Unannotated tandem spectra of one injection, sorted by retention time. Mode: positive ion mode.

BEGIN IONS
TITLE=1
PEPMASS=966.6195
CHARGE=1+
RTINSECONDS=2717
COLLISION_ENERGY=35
685.5173 999
804.9811 248
686.5724 187
931.7211 169
683.5677 81
END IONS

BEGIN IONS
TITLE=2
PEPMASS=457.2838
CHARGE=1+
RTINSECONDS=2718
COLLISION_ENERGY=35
369.1680 999
285.1095 651
197.0230 461
281.0362 99
215.0813 71
350.8863 56
137.1231 24
131.0744 21
299.1724 17
267.0004 15
END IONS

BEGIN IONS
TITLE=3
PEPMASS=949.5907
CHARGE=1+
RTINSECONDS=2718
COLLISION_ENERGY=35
718.5395 999
737.4286 809
406.4106 339
687.2995 287
477.2216 118
END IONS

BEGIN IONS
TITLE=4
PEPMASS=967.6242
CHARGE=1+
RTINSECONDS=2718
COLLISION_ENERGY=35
685.5475 999
686.6822 628
770.6513 534
687.4540 319
END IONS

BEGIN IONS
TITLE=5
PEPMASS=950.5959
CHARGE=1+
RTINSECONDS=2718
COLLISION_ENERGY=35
626.6381 999
END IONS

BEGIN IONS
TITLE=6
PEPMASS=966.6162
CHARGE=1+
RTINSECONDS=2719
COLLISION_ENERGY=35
684.4265 999
685.0483 921
686.4265 877
805.2025 790
304.1984 659
710.4466 592
653.2339 409
524.2148 295
353.1429 261
543.1596 175
687.5272 98
END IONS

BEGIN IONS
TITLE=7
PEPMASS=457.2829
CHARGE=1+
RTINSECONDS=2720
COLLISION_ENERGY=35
369.1581 999
285.1750 686
196.9840 580
155.1993 84
350.9540 82
215.0845 72
281.2488 46
131.1682 18
266.8617 14
299.1988 12
263.2305 10
END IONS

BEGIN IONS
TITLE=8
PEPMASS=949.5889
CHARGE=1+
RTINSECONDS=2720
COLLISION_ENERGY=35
593.4798 999
668.5080 996
416.3854 680
719.3710 511
END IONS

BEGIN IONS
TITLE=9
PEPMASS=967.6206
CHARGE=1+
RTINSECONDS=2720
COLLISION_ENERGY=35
886.0556 999
367.5322 561
686.4199 415
683.3054 320
END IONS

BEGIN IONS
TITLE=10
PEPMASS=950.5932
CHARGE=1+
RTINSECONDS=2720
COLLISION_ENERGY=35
349.4887 999
END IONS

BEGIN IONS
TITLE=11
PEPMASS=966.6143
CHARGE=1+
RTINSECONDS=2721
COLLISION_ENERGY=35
686.3492 999
684.5441 603
826.8376 274
683.8803 223
776.0825 159
665.2881 112
687.6604 107
280.3217 98
540.4702 90
520.9382 52
853.5375 45
592.7330 38
END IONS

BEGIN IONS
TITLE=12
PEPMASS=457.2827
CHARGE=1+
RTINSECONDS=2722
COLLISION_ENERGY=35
369.1241 999
196.9265 719
285.1040 633
350.9480 134
280.9329 84
155.1515 72
215.1511 62
266.9535 28
131.0386 14
299.1380 13
END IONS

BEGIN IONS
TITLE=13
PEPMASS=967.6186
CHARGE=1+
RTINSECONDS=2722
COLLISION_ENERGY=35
805.0692 999
795.7520 842
728.8585 713
684.3196 464
686.5333 379
615.2248 339
687.4429 325
812.8143 304
785.9789 289
655.4276 277
855.8682 194
670.6007 113
809.1707 108
END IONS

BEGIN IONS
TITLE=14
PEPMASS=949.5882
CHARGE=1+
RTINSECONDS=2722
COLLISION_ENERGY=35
713.0165 999
601.1422 859
820.9523 807
435.2928 773
933.4341 755
592.4586 513
905.6657 451
931.6229 373
336.9255 367
313.2437 304
END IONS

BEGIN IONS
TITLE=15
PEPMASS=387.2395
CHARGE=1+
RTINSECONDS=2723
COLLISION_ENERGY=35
299.1689 999
369.1978 996
215.2256 563
127.0892 207
155.0480 104
197.0312 99
281.0622 62
239.1113 27
137.1829 15
153.1303 15
327.3377 15
END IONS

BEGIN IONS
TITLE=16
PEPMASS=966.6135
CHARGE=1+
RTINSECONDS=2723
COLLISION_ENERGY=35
684.4790 999
686.3103 619
685.3816 589
880.5281 446
948.7599 378
804.8896 319
374.4271 311
566.6174 282
521.3207 248
574.3997 205
812.9100 142
668.5479 137
630.3976 135
708.5580 127
407.4703 122
724.0498 83
683.0471 68
END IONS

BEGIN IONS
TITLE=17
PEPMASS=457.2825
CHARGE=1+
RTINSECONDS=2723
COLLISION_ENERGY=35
369.2216 999
196.9862 764
285.1741 643
350.8973 117
281.0652 109
155.1080 72
215.0025 64
267.0051 18
263.2680 14
131.0756 11
END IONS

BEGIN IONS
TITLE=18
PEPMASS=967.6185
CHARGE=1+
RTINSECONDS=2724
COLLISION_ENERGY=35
685.3184 999
593.7207 354
686.6851 351
504.9117 256
853.5426 220
759.7488 181
608.5843 169
683.3734 111
795.2928 89
687.4084 76
949.3712 75
END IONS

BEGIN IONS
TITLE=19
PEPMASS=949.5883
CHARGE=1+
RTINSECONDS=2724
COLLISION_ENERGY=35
931.7045 999
594.3433 770
625.3563 684
925.4562 430
579.2258 370
868.7074 367
751.1426 344
699.4612 331
419.8191 320
934.0864 293
893.6616 276
701.2889 270
499.5054 266
855.7775 235
457.4527 208
409.1122 182
493.5375 182
456.7330 175
769.5192 134
867.5397 125
737.1405 99
697.2442 90
END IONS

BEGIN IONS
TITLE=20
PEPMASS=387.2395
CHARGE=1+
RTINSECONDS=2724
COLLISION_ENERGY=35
299.1438 999
369.1657 936
215.1768 547
127.0916 152
155.0302 115
197.0478 56
281.2169 52
238.7463 16
327.1847 14
351.0553 13
152.9723 10
END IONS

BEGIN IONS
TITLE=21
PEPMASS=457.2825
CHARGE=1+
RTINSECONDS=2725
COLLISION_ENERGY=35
369.0897 999
197.0372 743
285.1728 556
351.0082 93
155.1126 79
281.0397 78
215.1237 62
131.0921 20
266.9793 19
350.3399 15
263.0036 13
END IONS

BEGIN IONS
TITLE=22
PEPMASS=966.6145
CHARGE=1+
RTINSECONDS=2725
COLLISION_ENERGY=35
683.6438 999
852.3359 800
464.1453 738
522.3785 734
592.5092 593
405.4501 543
460.4348 535
783.8762 495
948.2853 473
757.3989 444
891.1195 428
862.6693 319
418.4603 268
950.0198 252
686.5337 218
921.2311 150
851.4645 110
668.4612 93
END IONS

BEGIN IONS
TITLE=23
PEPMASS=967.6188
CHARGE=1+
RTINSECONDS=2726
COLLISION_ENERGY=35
871.1920 999
863.2927 801
687.6615 589
949.1550 522
655.2338 431
635.1172 359
862.2131 310
END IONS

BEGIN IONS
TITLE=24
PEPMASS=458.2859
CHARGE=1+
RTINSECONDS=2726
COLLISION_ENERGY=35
370.2526 999
197.0795 543
286.1650 441
285.1024 331
198.0851 313
369.2033 277
441.1989 120
215.0381 69
282.0874 65
155.0739 55
216.0988 42
281.1833 34
352.2556 27
156.1335 26
267.1893 20
131.0639 16
299.9410 14
183.0844 12
132.1669 11
439.8393 11
END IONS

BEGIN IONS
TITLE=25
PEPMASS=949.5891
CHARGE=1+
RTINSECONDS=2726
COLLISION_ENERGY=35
740.4828 999
931.6913 739
934.9361 455
933.5035 417
695.0253 392
889.4644 389
723.3416 369
670.2982 320
750.0319 309
687.8351 273
698.3525 231
929.5082 216
457.0192 204
835.5860 177
854.4239 162
655.5889 139
724.4963 118
665.1542 108
932.3032 98
561.5779 96
542.3409 96
787.4258 92
633.6263 78
905.5585 71
717.1663 61
656.6041 60
END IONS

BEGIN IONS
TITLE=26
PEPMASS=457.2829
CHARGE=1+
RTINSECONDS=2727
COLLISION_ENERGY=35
369.1376 999
196.9766 807
285.1961 589
351.0064 127
155.1735 92
215.0535 64
281.2380 47
END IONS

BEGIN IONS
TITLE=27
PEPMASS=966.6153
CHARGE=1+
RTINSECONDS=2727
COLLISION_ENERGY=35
685.3120 999
852.4031 426
684.0447 380
683.1273 303
853.6756 194
948.9957 122
686.3359 118
523.1454 111
947.8143 97
592.4448 92
794.2043 76
835.6479 62
707.6050 60
348.2366 42
740.5710 40
594.7017 39
803.5598 36
862.6581 32
880.5849 29
406.2269 25
387.2220 25
405.3661 24
664.0173 19
524.6170 16
606.5750 16
765.8344 14
END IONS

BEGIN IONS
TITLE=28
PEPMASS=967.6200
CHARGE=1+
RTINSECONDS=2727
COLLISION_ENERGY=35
478.0082 999
585.1483 472
949.4487 462
852.8442 442
882.6947 437
881.7192 423
593.4925 391
950.3006 311
653.5930 279
685.3002 259
778.2569 223
562.5284 221
683.2986 216
687.2764 201
698.8977 201
550.2964 195
741.7341 158
863.5333 88
END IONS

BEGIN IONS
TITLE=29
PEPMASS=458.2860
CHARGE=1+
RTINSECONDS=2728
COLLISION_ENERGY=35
370.3356 999
197.0085 656
286.1777 489
198.1081 335
285.0699 287
441.1539 256
351.8256 158
282.1107 87
215.0508 39
281.1677 26
216.1037 26
355.9984 24
262.9997 19
263.9871 18
238.8582 16
315.2388 15
427.1924 14
268.0003 12
266.9966 10
END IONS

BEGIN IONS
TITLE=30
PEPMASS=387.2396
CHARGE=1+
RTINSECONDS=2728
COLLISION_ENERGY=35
299.1406 999
369.1349 695
215.2121 548
127.0306 135
155.1086 76
196.8711 56
250.7211 23
281.2582 18
223.0941 16
171.2026 12
135.1494 11
232.9478 10
END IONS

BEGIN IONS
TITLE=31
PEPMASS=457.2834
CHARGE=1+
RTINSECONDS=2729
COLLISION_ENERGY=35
369.2249 999
196.9934 788
285.1277 663
350.8788 129
214.9974 76
281.1890 75
155.1280 66
266.8522 40
350.2421 24
263.2050 21
182.7986 20
299.0745 14
355.0646 13
336.7446 11
END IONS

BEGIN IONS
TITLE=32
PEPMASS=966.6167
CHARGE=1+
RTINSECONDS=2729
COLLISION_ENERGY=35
683.3458 999
684.4147 760
685.4641 707
852.6599 352
948.9075 282
862.5069 278
686.6936 225
639.0881 188
749.6085 175
523.3451 135
868.7684 132
709.1812 127
366.3575 126
705.5194 110
522.5513 107
946.7358 83
421.3380 72
740.5392 67
804.5036 61
503.2393 57
592.5615 54
879.4568 49
365.1611 47
947.9041 45
934.9533 41
853.7460 30
593.6060 28
739.1566 25
END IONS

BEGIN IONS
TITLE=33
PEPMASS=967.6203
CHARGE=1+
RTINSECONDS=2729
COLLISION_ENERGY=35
853.7000 999
593.5379 685
685.7498 637
741.6176 611
949.2281 524
769.3976 408
782.9374 378
688.3168 371
324.9957 309
922.6487 289
707.4612 268
520.2079 185
868.9183 180
881.8591 174
863.5992 158
558.0002 134
653.5869 130
381.1181 125
639.3365 121
683.6671 117
638.4011 117
486.5016 109
878.9621 100
730.0192 68
END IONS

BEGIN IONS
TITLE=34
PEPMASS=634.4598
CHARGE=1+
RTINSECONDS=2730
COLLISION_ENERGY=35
617.1675 999
291.2824 79
335.0464 59
491.1223 44
529.1909 36
573.3057 30
317.2382 17
221.1660 17
309.1956 17
265.0899 14
235.1362 13
279.1495 13
599.0931 13
247.3092 12
299.2050 12
511.1987 12
353.1864 12
422.9094 12
485.1341 10
END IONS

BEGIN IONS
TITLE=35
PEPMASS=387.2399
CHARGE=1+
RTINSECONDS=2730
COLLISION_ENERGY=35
299.1956 999
369.2127 791
215.1602 447
127.1240 121
155.1207 108
196.9089 63
238.9800 27
137.0764 21
281.2048 20
227.2168 12
134.9232 10
END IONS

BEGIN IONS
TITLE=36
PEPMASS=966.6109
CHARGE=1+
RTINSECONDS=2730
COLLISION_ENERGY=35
684.4699 999
683.3903 547
685.4780 498
948.4796 243
862.5160 223
570.8896 171
852.6165 160
749.7067 149
881.3007 131
472.0436 127
803.8832 111
673.6483 105
686.5089 104
521.4745 88
561.6465 86
847.0609 86
407.0474 82
880.5021 80
807.1691 75
949.4275 70
853.4752 68
341.2676 66
431.1661 56
560.2552 56
315.0948 49
769.3067 40
740.1183 39
697.4737 35
END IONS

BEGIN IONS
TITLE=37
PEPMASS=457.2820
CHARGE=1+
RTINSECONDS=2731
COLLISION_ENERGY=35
369.2428 999
197.0995 812
285.1027 685
350.8309 100
281.0715 79
183.1054 71
215.1521 70
155.1904 63
355.3126 42
131.1278 26
298.9966 23
263.2338 15
383.2434 12
267.1046 10
END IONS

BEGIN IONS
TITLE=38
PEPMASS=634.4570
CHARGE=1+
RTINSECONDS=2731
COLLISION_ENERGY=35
617.1726 999
291.3127 74
335.1099 58
491.2200 34
529.2715 32
309.0250 26
573.2528 24
422.8412 23
221.0321 20
279.1833 15
299.1310 15
265.1714 12
510.9040 12
247.2488 11
END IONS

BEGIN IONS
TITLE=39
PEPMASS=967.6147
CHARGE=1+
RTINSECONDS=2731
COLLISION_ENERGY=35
705.6225 999
685.5986 874
684.6019 702
949.6138 680
881.7157 650
501.1847 601
686.4428 598
742.7690 557
675.0519 465
864.5716 462
853.6080 440
635.9103 438
741.5250 397
750.5518 389
687.5224 355
740.3940 228
739.4210 227
863.4252 227
950.5851 226
852.6996 156
611.6247 143
397.0403 139
655.6627 110
939.4851 94
END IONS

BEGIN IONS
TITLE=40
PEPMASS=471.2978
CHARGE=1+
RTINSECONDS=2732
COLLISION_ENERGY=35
369.1607 999
299.1494 879
196.9872 805
383.1553 682
281.0969 181
350.9100 152
211.0771 133
452.8694 84
215.0807 76
285.0787 49
155.0496 46
263.2286 18
195.8454 13
327.1425 12
365.2165 12
295.1415 10
END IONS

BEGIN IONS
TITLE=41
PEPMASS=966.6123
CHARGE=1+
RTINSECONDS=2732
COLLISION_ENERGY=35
684.6954 999
685.6606 674
683.3930 317
880.7238 231
852.5922 189
772.9675 158
948.5267 151
862.2060 137
706.7722 137
787.4874 98
732.8204 97
936.0925 84
793.2084 80
949.2996 80
878.3793 77
740.3539 73
507.4270 71
803.4323 70
686.5269 67
629.5673 53
523.3823 48
558.1897 47
522.5421 45
407.4088 42
524.3282 42
486.4717 39
576.2628 35
285.1314 33
END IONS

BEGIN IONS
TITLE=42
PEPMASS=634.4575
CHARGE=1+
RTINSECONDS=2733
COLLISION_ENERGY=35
617.1266 999
291.3174 68
335.1349 46
491.2422 39
573.2375 34
529.2348 27
309.0961 19
265.0694 19
221.0196 17
317.2536 16
235.0807 14
422.9987 14
279.1306 11
599.0244 11
485.1742 10
END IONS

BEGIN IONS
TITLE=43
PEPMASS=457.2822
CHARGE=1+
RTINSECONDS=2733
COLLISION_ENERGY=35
369.1125 999
196.9969 735
285.1241 470
350.9860 108
280.9664 101
215.0850 101
355.2244 73
155.1367 58
183.0151 57
267.0314 51
365.8843 40
382.9829 28
238.9049 22
327.1199 21
422.0808 18
130.8569 16
399.2181 14
245.1913 13
137.0836 12
309.3627 11
439.4903 11
END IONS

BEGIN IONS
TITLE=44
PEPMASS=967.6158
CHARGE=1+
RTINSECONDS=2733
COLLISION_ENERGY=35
853.4903 999
808.1573 643
684.0583 618
881.3894 443
749.4289 381
686.3255 373
685.4222 305
624.4718 278
827.4955 265
863.4158 251
854.6048 214
868.2888 206
407.3331 180
522.6359 175
696.5450 174
521.0952 160
293.0394 160
531.4100 160
523.3612 155
486.2534 121
950.7774 119
948.3164 104
882.6755 102
743.2631 97
750.6490 79
561.7307 77
771.0104 73
441.2075 70
END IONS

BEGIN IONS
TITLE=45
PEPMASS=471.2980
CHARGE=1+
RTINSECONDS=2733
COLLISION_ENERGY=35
197.0858 999
369.2430 882
299.1480 841
383.1558 659
281.0120 156
214.9586 84
211.0439 80
285.1844 62
351.2328 58
155.1073 55
452.9368 28
295.0512 15
262.9658 15
END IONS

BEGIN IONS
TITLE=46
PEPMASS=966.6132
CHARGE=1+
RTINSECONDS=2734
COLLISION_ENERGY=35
685.4395 999
683.7425 920
684.5119 648
947.6770 602
880.4889 418
906.3315 385
835.6353 384
396.2668 310
862.7106 244
696.3596 224
739.5562 195
852.6330 173
881.2660 168
592.4015 149
374.0336 147
950.5430 147
819.7338 145
558.2567 144
949.0989 140
574.4178 133
513.3903 129
740.3544 121
431.4661 121
913.2925 98
853.8728 96
728.1232 88
803.4862 82
445.4396 78
END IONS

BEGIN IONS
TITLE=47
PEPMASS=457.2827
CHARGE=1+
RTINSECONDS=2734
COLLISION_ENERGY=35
369.1670 999
197.0681 819
285.2268 720
280.9285 318
155.0557 141
183.0890 64
261.1436 58
355.2588 41
266.9978 27
387.3793 25
327.1025 23
271.0840 18
301.0409 18
233.1588 17
383.2434 14
369.8961 14
END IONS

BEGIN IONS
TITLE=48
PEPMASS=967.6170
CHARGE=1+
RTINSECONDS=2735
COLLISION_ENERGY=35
853.6707 999
935.2641 634
949.4235 578
786.7195 465
366.2706 362
683.5707 323
415.2523 261
741.1740 240
750.5485 240
685.2808 204
863.3483 153
315.8653 148
625.5450 126
587.7617 97
664.1739 73
881.7028 73
END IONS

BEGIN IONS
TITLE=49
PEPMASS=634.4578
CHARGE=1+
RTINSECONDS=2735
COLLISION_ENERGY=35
617.1772 999
291.2909 70
335.0965 61
491.2017 38
573.3381 31
529.1252 30
220.9955 21
265.0777 18
317.1851 18
309.1324 17
599.0872 13
299.2164 13
422.9957 12
235.0926 12
378.8707 12
279.1512 11
397.0698 11
END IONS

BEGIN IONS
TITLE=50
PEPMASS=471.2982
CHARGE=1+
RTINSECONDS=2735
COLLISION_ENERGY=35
369.2280 999
299.1279 993
197.0556 974
383.2108 578
350.9753 187
281.0706 143
155.1045 103
215.0710 94
211.0166 59
350.2974 37
285.1814 35
263.2447 27
364.7688 21
317.3157 16
END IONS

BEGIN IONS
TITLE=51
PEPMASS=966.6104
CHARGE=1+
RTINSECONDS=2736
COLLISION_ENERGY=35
685.5467 999
948.1216 899
684.3116 793
683.4287 652
686.5159 490
916.5829 479
590.5610 456
945.8140 340
853.5253 339
804.1481 319
740.4721 303
852.4239 254
522.3230 221
878.6561 182
749.4332 160
648.6093 109
594.7914 105
325.1623 91
END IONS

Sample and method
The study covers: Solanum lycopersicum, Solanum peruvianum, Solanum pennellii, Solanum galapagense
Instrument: LTQ-FT (Thermo Fisher Scientific)
This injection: cultivar: LA0716; tissue: fruit; organism: Solanum pennellii
Study: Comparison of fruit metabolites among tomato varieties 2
